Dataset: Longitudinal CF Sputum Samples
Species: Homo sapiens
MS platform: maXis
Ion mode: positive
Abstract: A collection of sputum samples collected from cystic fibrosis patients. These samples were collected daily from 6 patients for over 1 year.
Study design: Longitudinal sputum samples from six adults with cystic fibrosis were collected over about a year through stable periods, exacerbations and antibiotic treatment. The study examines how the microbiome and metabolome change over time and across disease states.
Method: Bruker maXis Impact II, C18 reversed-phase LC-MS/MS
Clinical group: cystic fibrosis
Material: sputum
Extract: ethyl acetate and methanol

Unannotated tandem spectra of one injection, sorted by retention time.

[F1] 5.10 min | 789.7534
ions = {188.0947: 78, 227.1792: 91, 229.1573: 68, 246.1120: 93, 341.3024: 84, 526.3179: 93, 539.2746: 75, 551.9673: 70, 553.1246: 74, 605.5461: 999, 606.5529: 477, 607.5733: 98, 617.3663: 71, 631.4572: 94, 647.0517: 76, 649.3462: 112, 698.2881: 67, 761.9034: 76, 783.7366: 67, 784.3552: 77, 787.1461: 97, 789.7604: 80}

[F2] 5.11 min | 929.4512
ions = {246.1454: 64, 251.1048: 52, 281.1301: 48, 288.1981: 53, 417.2438: 78, 447.2609: 55, 564.2951: 59, 618.2940: 57, 743.8557: 50, 755.4823: 53, 778.4888: 55, 823.9431: 55, 840.4562: 51, 852.3553: 63, 863.4014: 58, 864.0078: 55, 879.4200: 78, 902.1874: 75, 906.5004: 55, 912.2090: 69, 920.4298: 55, 929.4567: 999}

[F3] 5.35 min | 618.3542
ions = {86.0953: 832, 87.0409: 527, 120.0823: 800, 129.0988: 527, 151.1452: 614, 159.0879: 589, 203.1016: 832, 226.0788: 596, 231.1687: 999, 242.1881: 589, 311.9363: 645, 340.2920: 832, 408.1980: 819, 440.9125: 515, 451.9849: 565, 454.9046: 540, 497.7428: 670, 503.7991: 620, 504.2823: 627, 524.2964: 515, 536.2667: 559, 599.3299: 589}

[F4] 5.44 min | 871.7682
ions = {129.1002: 89, 260.1053: 190, 297.1957: 60, 345.1961: 348, 346.1948: 113, 373.1869: 283, 437.1500: 61, 476.2359: 88, 504.2274: 207, 505.2282: 58, 566.2881: 67, 651.3286: 77, 657.3113: 54, 717.3889: 56, 743.8527: 76, 749.0436: 56, 761.6894: 56, 831.9550: 64, 854.4412: 77, 866.0995: 58, 867.0909: 57, 871.7734: 999}

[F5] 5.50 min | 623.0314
ions = {113.9623: 223, 170.1437: 227, 172.1140: 195, 185.1263: 173, 215.1039: 205, 229.1186: 223, 242.1913: 234, 253.1645: 223, 269.9331: 322, 313.2367: 177, 351.9615: 214, 368.2424: 257, 413.9678: 175, 455.9828: 186, 473.7528: 192, 531.2648: 184, 539.9976: 668, 543.7603: 227, 556.2785: 218, 559.3444: 203, 605.5358: 177, 623.0306: 999}

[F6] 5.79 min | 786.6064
ions = {111.1173: 59, 130.1045: 61, 136.0735: 158, 145.0859: 101, 179.0193: 67, 179.0928: 60, 180.1075: 70, 184.0736: 694, 225.0647: 66, 229.1533: 59, 322.1563: 65, 339.2921: 87, 352.2894: 87, 354.2933: 60, 518.7582: 81, 521.2282: 57, 544.8059: 70, 603.5328: 198, 605.5492: 999, 606.5581: 195, 678.9699: 71, 729.0856: 67}

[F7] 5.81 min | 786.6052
ions = {85.1004: 44, 129.1006: 47, 136.0726: 36, 173.0195: 36, 177.1618: 38, 183.1561: 42, 184.0725: 232, 215.1871: 50, 241.1485: 42, 265.2496: 63, 339.2874: 56, 370.1679: 43, 430.9392: 48, 595.4050: 40, 603.5406: 72, 605.5491: 999, 606.5515: 181, 645.4373: 36, 698.3815: 43, 715.9096: 37, 745.3334: 41, 786.5994: 37}

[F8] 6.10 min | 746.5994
ions = {86.0993: 59, 104.0516: 57, 124.0434: 55, 129.1003: 96, 149.1286: 55, 184.0741: 999, 185.0801: 79, 203.0691: 63, 203.1006: 63, 226.0855: 53, 239.1069: 51, 299.2139: 68, 335.2265: 59, 437.1945: 178, 438.1863: 51, 549.0623: 52, 605.5469: 88, 616.3419: 52, 725.3812: 53, 731.3657: 52, 744.5683: 74, 746.5952: 124}

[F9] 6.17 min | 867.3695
ions = {101.0671: 24, 184.0703: 28, 263.1772: 31, 265.1164: 33, 378.2021: 32, 437.1918: 101, 440.2098: 24, 449.7281: 25, 453.1665: 999, 454.1712: 388, 455.1625: 126, 462.2360: 24, 494.2666: 27, 524.3262: 25, 529.5996: 29, 534.1469: 28, 604.5369: 34, 605.5463: 39, 607.5552: 28, 714.3732: 25, 771.0658: 33, 789.3713: 25}

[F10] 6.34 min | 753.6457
ions = {136.0735: 999, 184.0694: 145, 187.1418: 320, 215.1363: 224, 283.1298: 283, 284.1254: 136, 295.1164: 181, 337.1052: 176, 343.2000: 323, 359.2663: 164, 361.2715: 377, 363.2842: 135, 364.2587: 147, 390.2766: 126, 414.1667: 260, 437.1900: 494, 438.1938: 184, 441.2429: 121, 611.5333: 275, 613.5496: 215, 691.5983: 125, 695.8441: 176}

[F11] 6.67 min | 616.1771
ions = {104.1067: 94, 126.0586: 94, 138.0557: 338, 139.0536: 75, 146.9890: 65, 166.0655: 80, 168.0643: 140, 186.0727: 138, 199.1822: 67, 204.0872: 128, 252.2680: 94, 253.1067: 64, 264.2663: 634, 265.2660: 187, 282.2794: 319, 294.0127: 72, 520.5082: 89, 521.5085: 97, 557.1589: 487, 558.1607: 88, 614.1810: 79, 616.1774: 999}

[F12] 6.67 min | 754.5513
ions = {83.0889: 123, 133.0958: 157, 164.0083: 114, 184.0724: 816, 200.1375: 142, 203.1801: 123, 282.2739: 129, 313.2662: 113, 337.2707: 234, 338.2740: 122, 339.2908: 160, 361.2728: 120, 363.2828: 173, 365.2896: 111, 382.2645: 362, 389.2971: 130, 437.1973: 200, 495.3542: 142, 549.6132: 110, 611.5359: 272, 613.5424: 121, 754.5429: 999}

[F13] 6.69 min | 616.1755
ions = {126.0558: 109, 138.0567: 326, 139.0564: 111, 144.0658: 100, 168.0662: 105, 184.1330: 66, 186.0776: 73, 204.0856: 131, 256.2639: 76, 264.2671: 576, 264.3189: 84, 265.2673: 182, 266.1752: 70, 339.2952: 78, 340.2918: 79, 520.4984: 91, 555.1744: 65, 557.1674: 417, 557.2221: 65, 558.1630: 85, 614.1690: 89, 616.1773: 999}

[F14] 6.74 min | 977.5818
ions = {184.0759: 52, 198.0530: 41, 216.0661: 45, 231.1694: 42, 247.1076: 46, 313.2734: 440, 314.2782: 112, 339.2848: 204, 340.2901: 70, 393.2338: 49, 436.2795: 166, 454.2901: 999, 455.3306: 53, 457.2979: 43, 479.7754: 42, 496.3414: 141, 497.3417: 51, 498.2517: 52, 502.2946: 63, 506.2831: 64, 524.2927: 105, 932.4921: 41}

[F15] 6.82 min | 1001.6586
ions = {184.0743: 400, 185.0735: 41, 339.2893: 94, 480.3090: 49, 504.3409: 21, 519.3335: 26, 522.3529: 999, 523.3560: 276, 524.2732: 29, 524.3622: 33, 544.3352: 65, 545.3456: 42, 765.3541: 22, 889.7750: 24}

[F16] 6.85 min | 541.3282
ions = {104.1040: 53, 125.0947: 34, 143.1062: 48, 145.0653: 36, 146.9806: 307, 164.9918: 73, 184.0767: 36, 240.0968: 39, 256.0880: 33, 339.2889: 292, 340.2917: 34, 341.2936: 38, 361.2726: 99, 378.1515: 33, 475.2119: 45, 485.2628: 999, 485.3381: 32, 486.2615: 48, 493.2235: 36, 511.7945: 66, 539.1917: 72, 541.3326: 109}

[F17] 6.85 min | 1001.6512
ions = {118.0827: 63, 184.0737: 281, 184.1067: 50, 264.2726: 98, 269.2271: 54, 275.0845: 49, 292.1082: 61, 366.1434: 103, 417.2795: 53, 427.2386: 55, 441.2064: 68, 472.2670: 60, 480.3121: 53, 486.2740: 55, 518.3196: 63, 522.3535: 999, 523.3633: 206, 524.3524: 99, 544.3465: 229, 610.2365: 64, 768.7624: 48, 812.5083: 53}

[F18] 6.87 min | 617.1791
ions = {97.0287: 60, 97.0441: 59, 126.0542: 167, 138.0553: 676, 144.0641: 103, 168.0621: 204, 186.0747: 73, 252.2694: 114, 264.2698: 999, 265.2733: 256, 282.2750: 146, 283.2516: 60, 313.2716: 78, 353.1642: 78, 366.1360: 75, 442.2956: 67, 475.2130: 65, 491.1978: 65, 520.5069: 69, 557.1655: 387, 558.1671: 106, 617.1756: 784}

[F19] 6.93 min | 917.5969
ions = {184.0743: 126, 270.1827: 91, 339.2889: 534, 340.2917: 146, 366.1340: 89, 389.3338: 144, 420.2895: 105, 438.2951: 616, 439.3085: 100, 462.3005: 416, 480.3090: 999, 481.3101: 245, 482.3566: 746, 482.4940: 93, 485.2625: 93, 504.3550: 94, 522.3567: 132, 537.2609: 119, 544.3384: 310, 545.3573: 101, 577.6072: 101, 915.8984: 95}

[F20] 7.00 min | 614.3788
ions = {137.0557: 114, 138.0550: 974, 139.0564: 196, 168.0623: 647, 186.0755: 495, 187.0769: 111, 200.1273: 139, 204.0876: 926, 252.2658: 216, 264.2689: 999, 265.2712: 221, 266.2839: 136, 282.2820: 174, 366.1488: 300, 490.4983: 155, 502.5054: 134, 503.5061: 196, 504.5060: 134, 505.5144: 187, 520.5138: 440, 521.5082: 130, 522.5118: 200}

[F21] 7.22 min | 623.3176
ions = {126.0544: 174, 138.0560: 151, 149.0633: 170, 203.0472: 151, 215.1741: 168, 264.2674: 294, 272.1482: 197, 281.0985: 165, 283.0135: 724, 283.0714: 153, 341.3058: 562, 342.3201: 141, 357.0595: 148, 365.1350: 291, 366.1364: 168, 387.2356: 148, 393.9718: 184, 443.2561: 352, 477.4320: 255, 487.2740: 150, 540.0154: 320, 623.3111: 999}

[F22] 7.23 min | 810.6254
ions = {175.0870: 24, 184.0725: 999, 185.0776: 54, 207.9972: 262, 337.2710: 104, 338.2749: 25, 339.2878: 73, 341.3031: 76, 363.2920: 42, 366.1409: 31, 474.3657: 32, 492.2611: 31, 626.5095: 52, 627.5406: 101, 628.8305: 29, 629.5671: 48, 668.5961: 24, 671.6379: 55, 749.4951: 25, 761.9441: 29, 795.6770: 27, 808.5802: 67}

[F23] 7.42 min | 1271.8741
ions = {366.1491: 65, 464.3123: 87, 464.3502: 76, 482.3232: 999, 483.3319: 299, 504.2935: 77, 524.3636: 189, 525.3740: 56, 546.3505: 94, 547.3541: 65, 605.5536: 165, 606.5707: 109, 607.5542: 68, 670.3181: 56, 720.6127: 55, 733.5725: 79, 746.6088: 78, 768.5853: 57, 786.5974: 193, 787.5959: 57, 790.5563: 215, 791.5942: 69}

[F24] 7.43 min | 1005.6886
ions = {104.1067: 29, 184.0717: 96, 186.1240: 31, 204.0896: 75, 223.1306: 29, 292.0920: 47, 341.3033: 106, 366.1412: 75, 450.2658: 40, 464.3118: 40, 482.3221: 316, 490.7677: 42, 524.3230: 52, 524.3719: 999, 525.3726: 158, 526.3877: 35, 527.3781: 32, 546.3525: 79, 547.3574: 38, 549.2701: 48, 605.5328: 55, 971.1044: 39}

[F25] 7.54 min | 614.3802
ions = {126.0557: 184, 138.0535: 999, 139.0575: 104, 168.0640: 424, 186.0752: 119, 204.0852: 600, 252.2693: 162, 264.2672: 876, 265.2662: 87, 282.2796: 64, 366.1399: 260, 367.1407: 60, 377.1821: 37, 490.4941: 81, 502.4953: 358, 504.5169: 66, 520.5068: 780, 521.5105: 285, 522.5169: 63, 531.2739: 47, 538.5203: 44, 611.2141: 36}

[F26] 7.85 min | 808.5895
ions = {109.1012: 29, 120.9664: 60, 124.9980: 28, 146.9822: 71, 184.0726: 999, 185.0791: 48, 207.9971: 150, 337.2742: 176, 338.2763: 46, 339.2933: 70, 361.2706: 54, 363.2916: 72, 472.3502: 32, 603.5424: 33, 605.5531: 68, 606.5634: 28, 625.5129: 69, 627.5340: 73, 668.6011: 38, 749.5081: 60, 806.5682: 77, 808.5862: 112}

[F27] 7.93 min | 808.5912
ions = {122.1049: 34, 146.9799: 75, 184.0724: 999, 207.9953: 146, 337.2727: 189, 338.2728: 113, 339.2891: 96, 389.3002: 61, 605.5453: 47, 606.5593: 54, 620.5900: 48, 621.5413: 32, 623.4929: 51, 625.5307: 68, 626.5255: 53, 627.5201: 60, 671.6354: 44, 747.4893: 46, 749.4932: 50, 749.5353: 53, 806.5659: 48, 808.5831: 175}

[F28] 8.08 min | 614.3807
ions = {110.0672: 64, 126.0513: 89, 138.0538: 999, 139.0548: 75, 168.0661: 550, 169.0677: 71, 186.0782: 291, 187.0791: 81, 204.0866: 488, 205.0852: 68, 247.2511: 75, 264.2695: 936, 265.2779: 158, 282.2762: 120, 366.1369: 350, 490.4962: 68, 502.5055: 60, 503.5040: 118, 504.5040: 94, 520.5057: 692, 521.5097: 489, 522.5079: 87}

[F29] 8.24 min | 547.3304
ions = {145.1004: 35, 176.9866: 36, 184.0722: 39, 193.1307: 52, 217.1278: 35, 222.2232: 47, 246.0875: 35, 263.0461: 56, 319.1089: 243, 320.1120: 91, 328.0322: 41, 375.1708: 999, 376.1735: 160, 378.4065: 36, 393.1777: 53, 421.2162: 44, 431.2344: 203, 432.2363: 162, 482.0923: 33, 487.3020: 35, 488.2906: 57, 509.2899: 78}

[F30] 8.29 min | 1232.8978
ions = {168.0673: 61, 184.0723: 224, 361.2780: 62, 366.1421: 999, 367.1397: 178, 368.1463: 92, 523.5179: 76, 528.1964: 86, 683.5579: 61, 684.5666: 101, 691.2458: 66, 742.5800: 284, 743.5759: 139, 744.5798: 153, 745.5833: 72, 746.4633: 58, 746.6086: 816, 747.6031: 313, 748.6106: 115, 760.6061: 58, 765.6710: 56, 1230.5266: 78}

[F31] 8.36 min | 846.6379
ions = {104.1034: 43, 111.1139: 44, 146.9849: 49, 184.0721: 999, 185.0759: 95, 282.2745: 47, 314.1927: 44, 363.2879: 43, 373.2639: 59, 605.5430: 85, 637.8149: 45, 661.5693: 75, 744.8633: 45, 785.5541: 77, 786.5427: 64, 786.6053: 43, 787.5807: 60, 788.5552: 79, 789.5747: 50, 791.5869: 50, 842.6943: 44, 844.6204: 136}

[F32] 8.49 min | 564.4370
ions = {104.1065: 892, 105.1092: 75, 124.9975: 190, 125.0794: 39, 137.1295: 60, 181.0275: 57, 184.0721: 999, 185.0725: 112, 195.2158: 32, 204.1111: 58, 240.1031: 35, 241.1058: 34, 299.2890: 37, 309.2694: 33, 315.1674: 42, 353.0025: 38, 359.3816: 34, 505.3655: 33, 546.4382: 65, 562.4255: 33, 562.5164: 44, 564.4396: 662}

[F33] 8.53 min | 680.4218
ions = {115.9656: 28, 117.0940: 30, 138.0511: 32, 184.0764: 163, 186.0796: 33, 247.1887: 30, 257.1355: 24, 313.2638: 31, 337.1760: 32, 369.3563: 25, 379.1687: 26, 402.2227: 41, 417.1713: 29, 495.4033: 31, 496.2584: 27, 522.7498: 32, 531.3044: 26, 677.3966: 40, 677.4394: 45, 678.3414: 38, 678.4223: 26, 680.4215: 999}

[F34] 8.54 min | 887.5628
ions = {184.0735: 566, 185.0774: 91, 205.1264: 45, 269.2443: 60, 283.0171: 110, 339.2889: 61, 340.2885: 65, 341.2520: 50, 341.3052: 246, 342.3032: 55, 347.1860: 49, 395.2991: 47, 605.5504: 60, 626.5140: 62, 627.5344: 999, 628.5356: 423, 629.4946: 61, 629.5444: 366, 630.5470: 99, 883.7278: 66, 884.7448: 62, 887.5709: 47}

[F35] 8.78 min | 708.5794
ions = {184.0722: 999, 185.0756: 266, 186.0759: 110, 705.5754: 24}

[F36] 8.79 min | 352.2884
ions = {86.0920: 58, 86.1127: 41, 87.0929: 35, 110.1057: 33, 122.1032: 28, 124.9983: 112, 143.0092: 51, 184.0727: 999, 185.0773: 51, 186.0731: 65, 201.1064: 26, 236.2298: 26, 249.1441: 58, 256.2667: 72, 264.2674: 648, 265.2729: 209, 266.2721: 49, 280.2697: 30}

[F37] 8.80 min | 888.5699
ions = {107.0852: 116, 111.1138: 96, 184.0718: 999, 203.1724: 107, 245.1114: 80, 267.2685: 77, 339.3008: 86, 341.2990: 236, 342.3100: 125, 366.1323: 104, 485.2791: 89, 489.0356: 76, 520.2783: 72, 625.5144: 181, 626.5176: 108, 627.5334: 719, 628.5450: 297, 629.5504: 296, 630.5565: 103, 714.5411: 87, 771.6222: 73, 774.7139: 88}

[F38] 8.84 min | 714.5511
ions = {86.0950: 24, 184.0733: 999, 185.0721: 49, 337.2723: 104, 339.2899: 54, 378.2810: 21, 542.4939: 117, 543.4844: 50, 575.5039: 45, 577.5129: 61, 666.4829: 108, 667.4915: 30}

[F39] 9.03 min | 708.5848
ions = {184.0721: 999, 185.0755: 264, 186.0762: 133, 704.5757: 52, 705.5785: 191, 706.5756: 58}

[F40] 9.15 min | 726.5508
ions = {146.9813: 169, 184.0730: 314, 185.0769: 129, 307.2973: 48, 337.2737: 727, 338.2762: 140, 339.2871: 290, 361.2712: 40, 390.2758: 92, 392.2923: 74, 520.5032: 48, 542.4897: 999, 543.4937: 362, 544.4980: 81, 585.5222: 163, 586.5277: 70, 587.5387: 71, 589.5530: 37, 666.4829: 942, 667.4841: 297, 668.4860: 92, 726.5592: 163}

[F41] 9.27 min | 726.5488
ions = {146.9807: 174, 184.0719: 449, 186.0771: 65, 307.2990: 55, 337.2737: 812, 338.2759: 230, 339.2885: 394, 340.2876: 48, 361.2707: 57, 390.2770: 110, 392.2936: 99, 520.5060: 47, 542.4890: 999, 543.4942: 411, 544.4962: 75, 585.5243: 197, 586.5258: 120, 587.5347: 53, 666.4829: 865, 667.4863: 372, 668.4806: 77, 726.5593: 239}

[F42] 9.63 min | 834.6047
ions = {125.0014: 20, 146.9797: 49, 184.0727: 999, 185.0747: 75, 361.2716: 105, 363.2886: 61, 364.2966: 23, 389.3014: 46, 474.3755: 24, 649.5134: 46, 651.5281: 66, 652.5360: 40, 693.6264: 31, 695.6494: 23, 696.6345: 35, 773.5139: 22, 775.5181: 57, 830.6895: 23, 831.7020: 23, 832.5772: 52, 834.5978: 112}

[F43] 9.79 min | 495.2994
ions = {125.0022: 41, 184.0756: 77, 185.0787: 51, 306.1270: 72, 331.3014: 36, 364.2107: 39, 437.2193: 37, 460.4207: 41, 495.3007: 999}

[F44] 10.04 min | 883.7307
ions = {124.9997: 40, 184.0737: 999, 185.0744: 158, 262.2556: 25, 568.3461: 38, 599.5380: 29, 697.5023: 23, 739.3848: 23, 741.4799: 30, 770.6133: 43, 775.5106: 25, 812.5344: 25, 819.5928: 23, 849.6004: 28, 879.7276: 41, 880.7203: 52, 881.7173: 107, 883.7206: 58}

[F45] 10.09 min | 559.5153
ions = {204.1056: 50, 270.3078: 46, 470.3290: 35, 515.4095: 45, 535.2882: 36, 557.4382: 201, 559.5179: 999}

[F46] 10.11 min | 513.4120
ions = {123.1163: 73, 125.0940: 95, 145.0899: 68, 174.0717: 87, 191.1242: 64, 256.2599: 421, 269.2471: 70, 274.2718: 54, 274.3080: 66, 283.2624: 199, 293.2791: 75, 511.3985: 59, 513.4055: 999}

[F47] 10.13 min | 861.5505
ions = {97.1013: 46, 121.1038: 47, 125.0007: 54, 184.0721: 999, 185.0750: 138, 220.1780: 40, 354.2899: 45, 415.1736: 227, 416.1802: 86, 471.2421: 177, 527.3021: 164, 563.2188: 54, 563.2687: 39, 599.4979: 63, 619.2920: 69, 637.2795: 42, 677.5290: 58, 816.5917: 44, 857.7125: 95, 858.6034: 74, 858.7123: 59, 861.5453: 109}

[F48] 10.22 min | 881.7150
ions = {99.0090: 22, 120.9620: 29, 175.1048: 22, 184.0715: 999, 185.0747: 151, 186.0814: 27, 491.2787: 24, 556.5728: 21, 695.6239: 22, 761.6264: 22, 877.6837: 54, 878.7009: 138, 879.7224: 62, 879.8282: 22, 881.7175: 36}

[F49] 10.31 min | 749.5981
ions = {184.0725: 999, 185.0752: 117, 186.0777: 21, 203.1793: 20, 361.2726: 211, 362.2771: 39, 387.2883: 37, 390.2751: 28, 392.2918: 53, 605.5490: 72, 606.5513: 51, 611.5434: 31, 746.6021: 54, 747.6069: 31}

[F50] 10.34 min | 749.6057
ions = {184.0727: 999, 185.0767: 87, 269.2238: 21, 307.2978: 28, 361.2733: 216, 362.2808: 38, 363.2887: 21, 387.2893: 33, 392.2908: 43, 605.5524: 102, 606.5557: 54, 611.5387: 28, 746.6058: 43, 747.6091: 40}

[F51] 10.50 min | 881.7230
ions = {86.0868: 68, 91.0549: 59, 184.0748: 999, 185.0745: 111, 186.0711: 47, 264.2746: 68, 428.2979: 46, 519.4902: 36, 695.6270: 55, 818.6343: 42, 819.5980: 48, 819.6608: 57, 820.6133: 76, 820.6614: 48, 821.6619: 44, 877.6909: 41, 878.6882: 109, 879.7049: 79, 881.7231: 74}

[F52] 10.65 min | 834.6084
ions = {86.0078: 29, 137.1280: 28, 146.9798: 70, 184.0742: 999, 185.0757: 131, 337.2709: 29, 362.2781: 41, 363.3027: 40, 389.3010: 30, 647.5063: 41, 653.5934: 57, 669.6053: 33, 772.5111: 35, 773.5038: 43, 776.5221: 32, 830.5660: 44, 830.6880: 33, 831.5902: 36, 831.6305: 28, 831.6722: 29, 831.7112: 28, 832.5878: 37}

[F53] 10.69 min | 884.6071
ions = {109.8901: 25, 184.0745: 184, 185.0717: 23, 305.9713: 32, 330.1961: 24, 399.2708: 29, 825.5522: 32, 835.6756: 35, 882.4879: 27, 882.7205: 35, 884.6073: 999}

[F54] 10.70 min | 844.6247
ions = {86.0963: 127, 163.1452: 37, 184.0716: 999, 185.0757: 102, 186.0782: 48, 264.2592: 71, 619.4005: 31, 655.5499: 54, 656.5776: 34, 760.5772: 29, 780.5490: 88, 783.5524: 32, 785.5359: 62, 786.4774: 39, 786.5466: 51, 786.5915: 39, 789.6162: 33, 825.6564: 36, 841.5764: 45, 842.6112: 42, 842.7253: 39, 844.6190: 72}

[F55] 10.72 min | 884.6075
ions = {184.0748: 383, 185.0822: 58, 347.0874: 45, 694.4630: 30, 702.5778: 36, 869.2157: 31, 882.6132: 40, 884.6082: 999}

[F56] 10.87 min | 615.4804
ions = {177.0884: 999, 178.0864: 133, 193.0792: 45, 193.1221: 304, 194.1248: 58, 236.1918: 48, 309.2067: 71, 337.2403: 188, 351.2288: 47, 353.2777: 45, 381.2609: 49, 469.3711: 158, 497.4187: 55, 498.3951: 39, 613.4714: 68}

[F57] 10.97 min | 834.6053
ions = {86.1023: 47, 95.0814: 67, 105.0687: 51, 146.9809: 91, 153.1216: 48, 184.0739: 999, 185.0714: 39, 224.1070: 42, 311.3509: 50, 363.3020: 37, 649.5156: 68, 650.5751: 47, 651.5370: 72, 653.5606: 101, 654.5519: 47, 669.4257: 43, 697.6607: 42, 771.4774: 44, 775.5250: 88, 831.5690: 44, 831.7183: 68, 832.5777: 143}

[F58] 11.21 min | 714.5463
ions = {184.0741: 999, 185.0779: 39, 213.0750: 71, 253.1396: 59, 281.1397: 50, 294.1341: 39, 298.3284: 39, 337.2777: 110, 338.2827: 37, 339.2889: 116, 378.2671: 60, 379.2987: 39, 462.3097: 32, 616.5601: 40, 657.4473: 33, 710.6088: 49, 711.5743: 40}

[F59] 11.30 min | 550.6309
ions = {199.1685: 57, 269.1327: 48, 271.0672: 76, 296.2568: 55, 537.3881: 61, 547.4479: 64, 550.6270: 999}

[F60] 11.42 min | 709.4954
ions = {86.0952: 161, 184.0723: 999, 185.0556: 42, 185.0761: 42, 186.0787: 148, 287.2342: 45, 350.2433: 42, 548.4088: 41, 565.5315: 53, 607.3867: 63, 641.5018: 262, 641.6562: 52, 642.5168: 125, 643.5105: 53, 707.4695: 92, 707.5598: 71}
